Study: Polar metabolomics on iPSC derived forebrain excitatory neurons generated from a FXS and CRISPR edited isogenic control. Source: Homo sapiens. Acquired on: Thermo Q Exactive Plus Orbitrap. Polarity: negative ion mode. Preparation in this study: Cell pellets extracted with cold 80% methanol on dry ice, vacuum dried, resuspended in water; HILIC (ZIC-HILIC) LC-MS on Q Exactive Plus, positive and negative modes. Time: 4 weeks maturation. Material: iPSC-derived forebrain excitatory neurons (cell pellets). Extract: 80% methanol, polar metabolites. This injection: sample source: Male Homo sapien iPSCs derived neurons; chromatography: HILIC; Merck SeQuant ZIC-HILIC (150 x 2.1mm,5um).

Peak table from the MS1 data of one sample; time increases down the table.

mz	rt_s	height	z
212.057	629	5.3e4	-
123.030	629	5.2e4	-
147.055	629	5.0e4	-
217.073	629	4.9e4	-
117.045	629	4.9e4	-
219.088	629	4.8e4	-
84.019	629	4.8e4	-
100.003	629	4.8e4	-
227.068	629	4.7e4	-
218.068	629	4.5e4	-
180.077	629	4.4e4	-
403.009	629	4.3e4	-
115.014	629	4.2e4	-
126.030	629	4.1e4	-
257.116	629	4.1e4	-
215.093	629	3.8e4	-
160.070	629	3.6e4	-
266.116	629	3.6e4	-
153.030	629	3.5e4	-
117.074	629	3.5e4	-
229.073	629	3.4e4	-
140.045	631	6.3e4	-
94.040	631	4.1e4	-
259.095	631	3.3e4	-
421.066	632	9.2e4	1
184.985	634	1.6e5	-
117.019	634	1.5e5	-
160.062	634	1.1e5	-
209.030	634	1.1e5	-
94.003	634	1.0e5	-
135.067	634	8.4e4	-
230.104	634	6.8e4	-
137.046	634	5.9e4	-
232.979	634	5.3e4	-
119.043	634	4.6e4	-
227.104	634	4.4e4	-
190.061	634	4.3e4	-
197.058	634	4.1e4	-
149.008	635	1.2e5	-
196.950	635	4.6e4	-
